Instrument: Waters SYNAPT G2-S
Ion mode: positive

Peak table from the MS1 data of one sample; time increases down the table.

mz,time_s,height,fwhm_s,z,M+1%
643.260,706,4.2e2,25,-,-
468.076,707,5.1e2,4,-,-
627.197,708,1.7e3,6,1,12
638.294,708,4.5e2,12,-,-
402.122,709,3.9e2,46,-,-
255.135,712,3.8e2,7,-,-
793.372,713,3.5e2,5,-,-
810.378,717,4.0e2,11,-,-
212.237,720,3.8e2,53,-,-
761.224,722,6.1e2,11,-,-
118.085,723,4.1e2,24,-,-
227.107,723,3.9e2,13,-,-
815.326,725,4.6e2,30,1,47
313.138,728,5.6e2,41,-,-
234.907,728,3.8e2,9,-,-
252.107,729,6.0e2,21,-,-
729.290,729,5.9e2,19,-,-
289.069,729,3.4e2,17,-,-
385.145,730,1.5e3,75,-,-
359.123,730,7.0e2,25,-,-
252.109,730,4.2e2,16,-,-
240.232,730,4.2e2,11,-,-
488.157,730,3.9e2,5,-,-
228.089,730,3.5e2,19,-,-
446.132,731,3.6e2,15,-,-
268.103,732,9.4e2,24,-,-
573.191,734,9.8e2,71,-,-
831.298,734,5.0e2,25,-,-
281.050,734,3.5e2,8,-,-
659.229,735,7.3e2,29,1,46
218.930,735,4.2e2,17,-,-
279.093,736,5.8e2,18,1,30
388.393,736,3.8e2,19,-,-
487.154,738,1.4e3,35,-,-
487.210,738,8.6e2,10,-,-
226.180,738,4.4e2,25,-,-
687.201,739,6.0e2,6,-,-
227.109,740,3.9e2,16,-,-
471.182,741,1.0e3,50,1,32
375.096,741,9.3e2,23,-,-
213.072,741,7.9e2,19,-,-
300.112,741,4.7e2,26,-,-
488.159,741,3.8e2,8,-,-
745.263,742,7.1e2,26,-,-
316.087,742,4.9e2,39,-,-
136.931,744,4.2e2,10,-,-
268.301,745,5.3e2,12,-,-
259.115,745,3.9e2,13,-,-
362.369,746,4.4e2,7,-,-
115.355,749,1.4e3,18,-,-
182.041,749,1.1e3,5,-,-
182.027,749,9.0e2,17,-,-
182.330,749,6.9e2,8,-,-
181.971,749,5.7e2,10,-,-
115.517,749,5.5e2,11,-,-
115.489,749,5.4e2,13,-,-
115.778,749,3.7e2,7,-,-
552.261,749,3.6e2,12,-,-
115.260,750,1.2e3,4,-,-
115.330,750,1.2e3,18,-,-
115.388,750,1.1e3,17,-,-
115.383,750,1.1e3,16,-,-
115.278,750,1.1e3,10,-,-
182.245,750,9.8e2,9,-,-
115.240,750,9.5e2,10,-,-
115.547,750,5.5e2,5,-,-
182.340,750,5.4e2,7,-,-
724.334,750,5.3e2,22,1,69
182.816,750,4.7e2,7,-,-
115.291,751,1.7e3,7,-,-
115.363,751,1.6e3,9,-,-
182.145,751,1.6e3,5,-,-
182.209,751,1.3e3,6,-,-
182.272,751,1.1e3,7,-,-
115.246,751,1.1e3,20,-,-
182.261,751,1.0e3,13,-,-
115.462,751,9.9e2,15,-,-
115.925,751,8.5e2,17,-,-
115.529,751,8.3e2,8,-,-
182.937,751,7.1e2,14,-,-
115.871,751,6.7e2,3,-,-
116.373,751,6.1e2,7,-,-
638.298,751,5.4e2,31,-,-
115.402,752,1.7e3,6,-,-
115.337,752,1.4e3,15,-,-
182.082,752,1.4e3,12,-,-
115.475,752,1.2e3,12,-,-
115.447,752,1.1e3,12,-,-
115.411,752,1.1e3,13,-,-
182.302,752,1.1e3,5,-,-
182.091,752,1.1e3,8,-,-
115.271,752,9.7e2,25,-,-
182.181,752,9.0e2,10,-,-
115.956,752,8.9e2,13,-,-
115.208,752,8.3e2,10,-,-
116.022,752,7.5e2,7,-,-
182.872,752,7.2e2,20,-,-
115.188,752,7.1e2,14,-,-
115.499,752,6.7e2,13,-,-
283.054,752,6.6e2,9,-,-
186.297,752,5.9e2,8,-,-
115.789,753,1.7e3,7,-,-
115.833,753,1.6e3,13,-,-
115.838,753,1.5e3,18,-,-
182.058,753,1.4e3,8,-,-
115.321,753,1.4e3,10,-,-
115.284,753,1.3e3,9,-,-
182.698,753,1.3e3,4,-,-
182.234,753,1.2e3,10,-,-
182.219,753,1.2e3,13,-,-
115.408,753,1.1e3,13,-,-
115.367,753,1.1e3,10,-,-
115.910,753,1.1e3,14,-,-
182.286,753,1.1e3,15,-,-
115.424,753,1.0e3,20,-,-
182.078,753,1.0e3,15,-,-
115.466,753,7.6e2,7,-,-
182.046,753,7.2e2,11,-,-
115.484,753,7.2e2,12,-,-
117.916,753,6.9e2,12,-,-
117.868,753,5.1e2,8,-,-
116.131,753,4.7e2,8,-,-
149.025,753,4.3e2,10,-,-
182.191,754,1.7e3,8,3,42
115.604,754,1.5e3,11,-,-
182.662,754,1.5e3,13,-,-
115.879,754,1.5e3,8,3,34
115.372,754,1.5e3,12,-,-
115.416,754,1.4e3,9,-,-
182.171,754,1.4e3,15,-,-
182.139,754,1.4e3,7,-,-
115.308,754,1.4e3,10,-,-
115.869,754,1.4e3,8,-,-
115.299,754,1.3e3,9,-,-
115.815,754,1.3e3,25,-,-
115.264,754,1.3e3,8,-,-
182.116,754,1.2e3,13,-,-
182.275,754,1.2e3,8,-,-
182.812,754,1.2e3,14,-,-
182.105,754,1.2e3,9,-,-
115.441,754,1.1e3,7,-,-
182.926,754,1.0e3,14,-,-
182.128,754,1.0e3,14,-,-
181.982,754,9.2e2,11,-,-
115.470,754,9.2e2,17,-,-
182.033,754,9.0e2,10,-,-
115.165,754,8.4e2,20,-,-
182.961,754,8.2e2,7,-,-
182.450,754,8.1e2,8,-,-
182.254,754,8.1e2,8,-,-
182.015,754,7.8e2,10,-,-
182.441,754,7.6e2,9,-,-
283.176,754,7.1e2,6,-,-
182.224,754,6.6e2,12,-,-
115.221,754,5.6e2,9,-,-
612.180,754,5.4e2,20,-,-
182.018,755,1.7e3,6,-,-
115.763,755,1.6e3,18,-,-
182.759,755,1.6e3,10,-,-
115.636,755,1.5e3,8,-,-
115.808,755,1.4e3,18,-,-
115.843,755,1.4e3,14,-,-
182.685,755,1.3e3,15,-,-
115.921,755,1.3e3,14,-,-
115.627,755,1.3e3,11,-,-
118.336,755,1.3e3,10,-,-
182.087,755,1.3e3,11,-,-
181.998,755,1.2e3,9,3,47
182.165,755,1.2e3,19,-,-
115.862,755,1.2e3,32,-,-
182.151,755,1.1e3,15,-,-
182.890,755,1.1e3,16,-,-
115.255,755,1.0e3,16,-,-
115.230,755,1.0e3,11,-,-
115.587,755,1.0e3,9,-,-
115.294,755,9.6e2,39,-,-
115.997,755,8.8e2,8,-,-
182.359,755,8.0e2,15,-,-
182.427,755,6.7e2,9,-,-
115.562,755,6.5e2,8,-,-
182.386,755,6.2e2,9,-,-
283.226,755,6.2e2,8,-,-
182.978,755,5.6e2,7,-,-
182.401,755,5.2e2,11,-,-
182.610,756,1.7e3,7,3,38
115.884,756,1.6e3,15,-,-
115.378,756,1.4e3,18,-,-
115.848,756,1.3e3,21,-,-
182.836,756,1.3e3,10,-,-
182.675,756,1.2e3,11,-,-
115.951,756,1.0e3,11,-,-
182.588,756,1.0e3,13,-,-
182.766,756,1.0e3,19,-,-
115.939,756,9.8e2,9,-,-
115.505,756,8.3e2,16,-,-
182.807,756,8.2e2,16,-,-
115.597,756,7.6e2,11,-,-
118.324,756,6.7e2,10,-,-
116.205,756,5.5e2,10,-,-
118.417,756,5.1e2,12,-,-
182.364,756,4.8e2,9,-,-
116.598,756,4.5e2,8,-,-
183.464,756,4.0e2,7,-,-
182.783,757,1.7e3,10,-,-
115.692,757,1.6e3,23,-,-
182.639,757,1.5e3,9,-,-
182.824,757,1.4e3,10,-,-
115.683,757,1.4e3,20,-,-
182.581,757,1.2e3,14,-,-
115.891,757,1.2e3,15,-,-
115.674,757,1.2e3,5,-,-
114.088,757,1.1e3,13,-,-
182.741,757,1.0e3,16,-,-
115.961,757,1.0e3,8,-,-
182.867,757,9.9e2,12,-,-
182.970,757,9.6e2,14,-,-
182.554,757,9.4e2,29,-,-
115.453,757,9.2e2,21,-,-
115.619,757,8.7e2,26,-,-
182.850,757,8.7e2,6,-,-
114.172,757,8.5e2,13,-,-
182.065,757,8.4e2,14,-,-
283.732,757,8.2e2,9,-,-
813.699,757,7.9e2,8,-,-
116.394,757,7.6e2,15,-,-
182.310,757,7.3e2,11,-,-
182.513,757,6.9e2,14,-,-
116.647,757,5.8e2,11,-,-
118.303,757,5.0e2,11,-,-
183.844,757,4.9e2,10,-,-
118.360,757,4.8e2,11,-,-
115.782,758,1.7e3,21,-,-
115.828,758,1.7e3,6,-,-
182.734,758,1.6e3,7,-,-
182.615,758,1.6e3,12,3,55
115.819,758,1.4e3,17,-,-
182.712,758,1.4e3,9,-,-
115.873,758,1.3e3,5,-,-
182.721,758,1.2e3,11,-,-
115.903,758,1.2e3,16,-,-
182.051,758,1.2e3,15,-,-
182.861,758,1.2e3,15,-,-
182.668,758,1.2e3,20,-,-
283.861,758,1.1e3,7,-,-
115.916,758,9.9e2,13,-,-
182.522,758,9.2e2,10,-,-
814.528,758,8.3e2,9,-,-
115.967,758,7.9e2,15,-,-
115.945,758,7.1e2,17,-,-
115.979,758,5.2e2,26,-,-
116.510,758,4.4e2,9,-,-
115.641,760,1.5e3,9,-,-
182.625,760,1.4e3,10,-,-
182.603,760,1.3e3,10,-,-
115.898,760,1.3e3,8,-,-
113.985,760,1.2e3,7,-,-
115.633,760,1.1e3,18,-,-
182.635,760,1.1e3,15,-,-
182.575,760,1.1e3,19,-,-
114.018,760,1.1e3,7,-,-
114.154,760,1.1e3,7,-,-
113.957,760,1.0e3,10,-,-
115.557,760,8.4e2,5,-,-
180.401,760,8.2e2,10,-,-
114.116,760,8.0e2,25,-,-
180.376,760,8.0e2,12,-,-
118.309,760,7.3e2,8,-,-
116.008,760,5.9e2,11,-,-
116.703,760,5.5e2,14,-,-
118.378,760,5.2e2,7,-,-
180.573,760,5.1e2,10,-,-
115.666,761,1.6e3,9,-,-
115.769,761,1.3e3,9,-,-
114.079,761,1.3e3,9,-,-
115.678,761,1.2e3,19,-,-
115.420,761,1.1e3,22,-,-
113.965,761,9.9e2,10,-,-
180.461,761,9.1e2,10,-,-
115.584,761,8.7e2,15,-,-
115.214,761,8.7e2,16,-,-
182.876,761,8.1e2,10,-,-
114.186,761,7.0e2,6,-,-
182.906,761,6.9e2,16,-,-
116.686,761,5.5e2,6,-,-
116.243,761,5.5e2,7,-,-
115.026,761,5.0e2,9,-,-
404.249,761,4.0e2,9,-,-
115.660,762,1.4e3,14,-,-
115.774,762,1.2e3,21,-,-
115.866,762,1.2e3,25,-,-
115.856,762,1.2e3,24,-,-
182.564,762,1.0e3,14,-,-
182.856,762,1.0e3,18,-,-
114.122,762,9.7e2,12,-,-
114.011,762,9.3e2,16,-,-
114.102,762,9.1e2,25,-,-
115.148,762,7.4e2,16,-,-
113.996,762,7.4e2,17,-,-
116.297,762,6.0e2,8,-,-
114.107,763,1.6e3,4,-,-
114.063,763,1.3e3,11,-,-
115.704,763,1.2e3,21,-,-
180.500,763,1.1e3,5,-,-
114.053,763,9.9e2,20,-,-
180.395,763,8.1e2,6,-,-
182.531,763,7.1e2,7,-,-
115.613,763,6.9e2,28,-,-
182.548,763,6.6e2,18,-,-
180.482,763,5.4e2,6,-,-
180.548,763,4.9e2,8,-,-
182.657,764,1.2e3,6,-,-
114.096,764,1.2e3,8,-,-
182.789,764,1.0e3,18,-,-
182.093,764,9.5e2,6,-,-
180.471,764,9.1e2,4,-,-
116.771,764,8.0e2,12,-,-
180.328,764,7.4e2,13,-,-
114.032,764,6.2e2,22,-,-
182.974,764,4.6e2,7,-,-
116.050,764,4.1e2,10,-,-
115.830,765,1.1e3,15,-,-
115.798,765,1.1e3,17,-,-
114.091,765,9.8e2,10,-,-
182.882,765,7.6e2,21,-,-
180.348,765,7.5e2,14,-,-
115.415,765,7.0e2,7,-,-
115.591,765,6.2e2,5,-,-
279.092,765,6.1e2,17,-,-
155.070,765,4.7e2,55,-,-
180.435,766,1.1e3,13,-,-
115.349,766,1.1e3,10,-,-
115.236,766,1.1e3,15,-,-
180.491,766,1.0e3,18,-,-
115.319,766,1.0e3,6,-,-
114.112,766,8.7e2,6,-,-
758.227,766,7.7e2,7,-,-
113.971,766,6.8e2,8,-,-
119.317,766,6.0e2,6,-,-
182.279,766,4.9e2,7,-,-
115.725,767,1.4e3,12,-,-
114.136,767,1.0e3,16,-,-
115.239,767,6.9e2,8,-,-
180.386,767,6.7e2,9,-,-
115.992,767,6.2e2,5,-,-
180.532,767,5.8e2,12,-,-
115.177,767,5.0e2,7,-,-
449.200,767,4.5e2,61,-,-
115.701,768,1.4e3,11,-,-
114.126,768,1.1e3,13,-,-
182.612,768,1.1e3,7,-,-
114.039,768,1.1e3,23,-,-
116.477,768,4.0e2,9,-,-
115.811,769,1.5e3,14,-,-
182.679,769,1.2e3,12,-,-
115.696,769,1.1e3,14,-,-
115.391,769,8.7e2,10,-,-
180.400,769,8.4e2,13,-,-
120.617,769,4.5e2,5,-,-
182.124,770,1.1e3,15,-,-
182.651,770,1.0e3,4,-,-
182.827,770,9.2e2,9,-,-
115.645,770,8.2e2,6,-,-
116.681,770,7.1e2,6,-,-
115.398,770,6.3e2,16,-,-
115.520,770,5.7e2,9,-,-
118.325,770,5.5e2,11,-,-
182.069,770,5.4e2,4,-,-
118.255,770,4.2e2,6,-,-
117.998,770,4.1e2,12,-,-
115.709,771,1.1e3,12,-,-
114.109,771,8.6e2,7,-,-
180.524,771,7.7e2,8,-,-
115.342,771,7.5e2,15,-,-
182.758,771,6.4e2,28,-,-
659.228,771,5.6e2,18,-,-
116.664,771,4.6e2,6,-,-
182.059,771,3.8e2,9,-,-
182.544,772,9.3e2,7,-,-
182.635,772,9.1e2,10,-,-
115.713,772,9.1e2,20,-,-
115.608,772,8.7e2,14,-,-
115.898,772,8.2e2,11,-,-
182.720,772,7.4e2,9,-,-
113.982,772,6.1e2,13,-,-
359.122,772,5.2e2,9,-,-
115.259,772,5.2e2,29,-,-
277.125,772,5.1e2,16,-,-
180.505,772,4.9e2,17,-,-
638.299,773,9.0e2,22,-,-
182.740,773,7.8e2,7,-,-
115.364,773,6.6e2,15,-,-
115.786,773,6.4e2,15,-,-
114.203,773,6.3e2,15,-,-
182.620,773,5.7e2,6,-,-
114.178,773,5.5e2,10,-,-
115.953,773,4.9e2,10,-,-
115.687,774,8.6e2,6,-,-
114.144,774,8.1e2,12,-,-
182.784,774,7.4e2,11,-,-
115.475,774,6.1e2,12,-,-
